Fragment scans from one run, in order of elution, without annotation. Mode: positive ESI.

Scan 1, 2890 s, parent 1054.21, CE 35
#M/Z	RelativeIntensity [%]
940.653	100
941.969	89
1035.545	82
1036.629	70
1023.847	55
1009.942	55
907.517	46
1032.290	45
921.980	44
1037.525	37
1021.045	30
765.352	29
924.257	28
993.513	26
1001.777	23
952.422	23
832.697	22
894.593	22
970.163	22
866.572	20
1045.999	19
542.314	19
695.394	19
1007.670	18
893.532	18
781.617	17
922.838	17
644.326	17

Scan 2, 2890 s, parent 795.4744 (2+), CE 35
#M/Z	RelativeIntensity [%]
1131.711	100
737.223	88
1132.663	81
671.631	63
1342.814	54
680.628	43
1341.802	43
728.562	36
615.000	29
1151.758	28
738.016	27
727.862	25
830.627	25
1094.786	24
441.256	23
1149.621	23
1152.815	21
898.738	21
1133.761	20
742.392	20
478.224	17
657.813	16
633.179	16
566.478	15
1095.750	13
674.269	13
1343.782	10
831.539	10

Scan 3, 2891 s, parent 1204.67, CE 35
#M/Z	RelativeIntensity [%]
1117.934	100
1146.270	53
1174.578	44
1074.916	26
1152.897	21
1182.964	18
1094.860	17
731.433	16
1133.852	16
898.617	15
1183.804	11
1111.608	10
1095.690	8
1096.704	8
1139.156	8
902.028	7
1153.895	7
852.839	7
1151.957	7
1032.693	7
978.523	7
860.506	6
1186.871	6
673.659	6
865.951	6
964.982	6
1083.982	5
1173.294	5

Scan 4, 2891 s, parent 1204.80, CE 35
#M/Z	RelativeIntensity [%]
1119.970	100
1139.812	98
1084.470	41
1155.614	41
1168.460	35
1186.793	30
1136.992	29
986.641	28
1022.635	28
1167.349	26
1114.854	25
720.745	25
668.479	24
1077.230	23
951.686	23
1161.506	21
427.278	19
551.330	18
1133.661	17
976.726	17
1169.431	16
623.262	16
848.488	14
719.785	13
646.384	13
1090.691	12
616.758	12
1015.967	12

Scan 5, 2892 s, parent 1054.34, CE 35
#M/Z	RelativeIntensity [%]
940.612	100
1036.799	67
923.084	63
1035.889	61
999.979	49
1007.390	41
964.807	40
1031.951	40
882.529	34
455.109	34
897.300	32
1032.562	31
1018.372	30
722.558	23
712.466	21
838.886	21
894.428	21
809.656	20
321.267	19
783.909	18
873.626	17
1010.685	16
428.033	16
906.510	16
905.583	15
688.869	15
711.379	14
397.087	12

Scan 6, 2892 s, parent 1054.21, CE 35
#M/Z	RelativeIntensity [%]
1036.463	100
940.625	95
765.630	32
678.382	27
736.484	26
699.460	24
922.736	23
915.365	23
1037.725	21
877.741	19
1018.863	17
784.464	16
382.221	16
677.277	15
905.533	14
1033.803	14
684.232	14
907.619	14
981.555	12
920.610	12
846.865	12
924.017	10
645.393	10
1011.607	8
666.594	8
342.133	8
707.283	7
941.665	7

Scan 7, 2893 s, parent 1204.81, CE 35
#M/Z	RelativeIntensity [%]
1175.289	100
1174.566	77
781.454	41
1176.636	33
1171.672	33
1186.583	29
1118.639	28
646.343	28
616.418	26
821.629	26
1183.190	25
1011.085	24
552.392	23
960.358	23
1146.397	20
736.576	19
1151.997	19
410.740	18
961.010	16
1092.928	16
1181.703	16
1128.864	14
1178.632	13
911.429	12
745.733	11
892.937	11
898.686	11
534.256	11

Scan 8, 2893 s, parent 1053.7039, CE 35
#M/Z	RelativeIntensity [%]
842.526	100
941.931	78
891.918	77
949.558	67
666.434	55
1019.177	54
1036.651	52
743.461	51
905.524	50

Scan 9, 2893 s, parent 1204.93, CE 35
#M/Z	RelativeIntensity [%]
1171.523	100
1175.885	95
1117.625	89
1161.604	87
1118.410	86
1183.188	78
1146.856	69
1174.588	57
1145.920	55
1188.014	50
1151.750	48
1183.813	41
1152.979	32
1070.332	29
674.313	25
691.507	21
1168.366	21
952.785	20
810.698	17
574.182	15
1095.314	15
604.170	14
798.805	14
1094.234	13
672.601	13
848.486	13
743.050	13
1162.609	12

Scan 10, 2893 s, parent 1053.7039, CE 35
#M/Z	RelativeIntensity [%]
779.333	100
1010.966	68
1019.651	46
523.270	45
900.892	43

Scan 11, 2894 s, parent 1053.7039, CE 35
#M/Z	RelativeIntensity [%]
1037.063	100

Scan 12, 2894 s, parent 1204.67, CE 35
#M/Z	RelativeIntensity [%]
1186.451	100
1187.758	72
877.683	38
946.522	38
1167.875	38
1185.442	36
1062.143	34
1075.730	29
679.630	28
1013.856	24
704.762	23
609.609	21
671.520	20
582.427	20
726.671	19
828.482	18
745.849	18
809.719	16
1176.744	15
1027.760	15
975.919	14
452.328	14
760.806	14
710.162	13
506.401	13
586.998	13
534.426	13
956.415	13

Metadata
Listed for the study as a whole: food metagenome, blank sample
MS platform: LTQ-FT (Thermo Fisher Scientific)
Sample: organism: food metagenome; food: Pork hum
Study: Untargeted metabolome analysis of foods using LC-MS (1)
